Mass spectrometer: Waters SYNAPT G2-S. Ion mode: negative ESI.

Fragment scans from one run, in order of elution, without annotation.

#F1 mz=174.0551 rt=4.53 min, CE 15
'130.066': 100

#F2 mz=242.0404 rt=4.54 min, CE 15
'225.868': 100 | '182.125': 35 | '107.049': 33 | '99.929': 31 | '174.053': 31 | '225.113': 29 | '145.064': 18 | '135.078': 15 | '164.069': 15 | '130.939': 14

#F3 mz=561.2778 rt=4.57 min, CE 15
'269.147': 100 | '270.150': 21 | '145.061': 19 | '127.051': 15 | '207.148': 15 | '561.278': 14 | '251.138': 9 | '128.035': 5 | '319.188': 5 | '225.157': 4 | '208.150': 3 | '252.142': 3 | '109.041': 2 | '140.108': 2

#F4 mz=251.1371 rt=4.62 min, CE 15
'153.061': 100 | '116.930': 79 | '223.018': 50 | '189.092': 39

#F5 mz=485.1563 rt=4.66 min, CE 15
'485.157': 100 | '235.093': 91 | '265.141': 81 | '250.117': 71 | '236.097': 65 | '96.958': 60 | '111.006': 50 | '203.066': 49 | '137.023': 43 | '233.050': 39 | '185.070': 39 | '180.039': 38 | '103.003': 37 | '209.078': 36

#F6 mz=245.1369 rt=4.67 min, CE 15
'227.129': 100 | '165.125': 98 | '245.135': 73 | '227.123': 59 | '209.115': 51 | '201.143': 42 | '183.138': 41 | '221.113': 33 | '80.027': 27 | '228.128': 27 | '229.136': 19 | '166.135': 18 | '188.856': 16 | '74.976': 15

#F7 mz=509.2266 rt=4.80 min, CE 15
'333.202': 100 | '319.186': 26 | '334.200': 21 | '373.103': 19 | '421.125': 15 | '335.207': 13 | '509.229': 11 | '375.119': 10 | '101.940': 9 | '420.119': 8 | '145.930': 8 | '147.028': 7 | '240.925': 7 | '374.109': 6

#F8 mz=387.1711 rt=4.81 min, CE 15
'319.186': 100 | '320.189': 21 | '387.169': 10 | '275.197': 5 | '321.191': 3 | '273.181': 2 | '276.200': 1

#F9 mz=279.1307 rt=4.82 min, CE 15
'237.123': 100 | '108.047': 93 | '189.051': 45 | '116.929': 37 | '89.899': 37 | '191.990': 36 | '243.872': 35 | '152.980': 29 | '199.073': 24 | '226.828': 18 | '235.143': 18 | '243.879': 17

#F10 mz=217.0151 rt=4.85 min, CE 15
'137.060': 100 | '122.036': 42 | '136.051': 12 | '128.988': 9 | '174.030': 8 | '138.063': 6 | '189.051': 5 | '150.057': 4 | '123.038': 4 | '136.171': 3

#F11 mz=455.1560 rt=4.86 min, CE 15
'319.185': 100 | '387.170': 77 | '320.185': 25 | '275.203': 18 | '109.028': 17 | '309.834': 15 | '320.957': 13 | '99.927': 11 | '116.930': 11 | '283.185': 11 | '413.051': 11 | '213.090': 10 | '189.054': 10 | '161.062': 9

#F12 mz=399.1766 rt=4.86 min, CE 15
'399.177': 100 | '227.128': 2 | '381.176': 2 | '235.945': 1 | '89.940': 1 | '328.655': 1 | '333.066': 1 | '136.055': 1 | '131.039': 1 | '168.998': 1 | '329.133': 1 | '97.068': 1 | '176.928': 1 | '205.076': 1

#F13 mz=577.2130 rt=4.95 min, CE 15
'289.213': 100 | '397.850': 73 | '309.028': 57 | '420.073': 48 | '544.075': 43 | '358.169': 42 | '193.047': 40 | '400.125': 38 | '217.861': 35 | '271.196': 35 | '331.060': 34 | '345.022': 34 | '402.760': 31 | '112.986': 30

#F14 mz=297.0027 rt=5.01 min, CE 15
'217.049': 100 | '202.021': 22 | '172.051': 21 | '218.054': 19 | '174.030': 13 | '218.087': 12 | '201.021': 11 | '174.024': 11 | '203.034': 10 | '253.016': 10 | '225.869': 10 | '207.838': 9 | '201.016': 9 | '113.942': 8

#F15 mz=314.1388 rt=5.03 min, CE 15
'185.100': 100 | '147.043': 80 | '311.208': 47 | '175.032': 46 | '247.060': 41 | '166.100': 38 | '163.076': 37 | '174.061': 32 | '208.035': 31 | '196.889': 30 | '267.121': 30 | '181.084': 29 | '218.081': 28 | '113.097': 27

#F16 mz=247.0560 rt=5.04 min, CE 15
'179.067': 100 | '185.864': 95 | '136.933': 69 | '152.917': 64 | '131.084': 61 | '152.046': 59 | '136.918': 53 | '93.035': 50 | '178.050': 45 | '179.075': 44 | '104.020': 43 | '187.080': 42 | '102.056': 40 | '147.902': 38

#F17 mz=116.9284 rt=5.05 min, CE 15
'101.925': 100 | '116.927': 63 | '84.473': 57 | '99.925': 53

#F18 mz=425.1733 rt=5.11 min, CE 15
'219.138': 100 | '263.125': 44 | '149.060': 25 | '220.141': 24 | '425.174': 20 | '218.129': 9 | '264.129': 7 | '151.076': 6 | '136.054': 4 | '150.068': 3 | '262.119': 3 | '204.112': 3 | '204.116': 3 | '356.275': 2

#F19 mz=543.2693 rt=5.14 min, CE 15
'543.269': 100 | '271.872': 35 | '537.339': 32 | '251.957': 21 | '144.962': 20 | '508.722': 19 | '237.901': 18 | '319.001': 18 | '280.981': 17 | '499.171': 16 | '263.128': 15 | '538.604': 15 | '228.894': 14 | '477.197': 13

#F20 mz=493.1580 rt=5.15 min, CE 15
'219.138': 100 | '285.107': 75 | '149.060': 74 | '286.112': 22 | '220.141': 16 | '285.064': 15 | '447.150': 14 | '263.122': 13 | '218.127': 12 | '429.059': 11 | '255.896': 10 | '426.184': 10 | '134.060': 10 | '185.923': 9

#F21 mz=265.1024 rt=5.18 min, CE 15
'165.053': 100 | '163.038': 63 | '219.100': 60 | '265.104': 32 | '205.084': 29 | '197.120': 27 | '135.044': 24 | '221.117': 21 | '121.062': 21 | '234.038': 16 | '204.033': 15 | '166.054': 14 | '191.184': 13 | '109.065': 13

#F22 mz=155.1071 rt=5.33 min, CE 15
'139.890': 100

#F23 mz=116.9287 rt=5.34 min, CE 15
'59.027': 100 | '99.928': 86 | '70.430': 79

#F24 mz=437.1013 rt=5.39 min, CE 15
'261.075': 100 | '217.086': 18 | '437.096': 14 | '85.030': 13 | '219.139': 13 | '187.071': 13 | '201.057': 12 | '173.059': 10 | '157.017': 8 | '189.058': 7 | '113.022': 7 | '149.060': 7 | '263.123': 6 | '262.076': 6

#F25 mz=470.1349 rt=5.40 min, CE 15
'470.130': 100 | '272.124': 99 | '159.028': 84 | '271.120': 64 | '470.140': 45 | '453.130': 41 | '159.042': 36 | '145.031': 32 | '225.873': 32 | '116.932': 31 | '273.130': 31 | '294.108': 31 | '266.853': 29 | '240.953': 28

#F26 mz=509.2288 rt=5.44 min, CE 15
'333.202': 100 | '334.207': 24 | '509.230': 12 | '113.024': 6 | '335.212': 4 | '403.891': 3 | '85.029': 3 | '377.193': 2 | '71.014': 2 | '93.976': 1 | '334.998': 1 | '149.986': 1 | '175.021': 1 | '175.026': 1

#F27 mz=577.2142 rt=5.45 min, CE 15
'333.202': 100 | '334.207': 18 | '577.215': 11 | '509.236': 10 | '401.186': 5 | '85.031': 5 | '113.025': 4 | '402.194': 3 | '95.012': 3 | '294.098': 3 | '372.852': 3 | '84.989': 2 | '73.030': 2 | '175.023': 2

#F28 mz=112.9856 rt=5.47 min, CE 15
'99.928': 100 | '66.369': 22

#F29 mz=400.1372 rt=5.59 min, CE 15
'400.136': 100 | '124.009': 40 | '222.044': 20 | '124.006': 19 | '178.018': 12 | '170.120': 10 | '382.124': 8 | '270.240': 7 | '112.983': 7 | '113.023': 6 | '163.109': 5 | '330.186': 5 | '283.053': 5 | '159.048': 5

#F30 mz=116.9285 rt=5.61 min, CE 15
'116.929': 100 | '99.925': 51 | '79.717': 45 | '72.917': 20
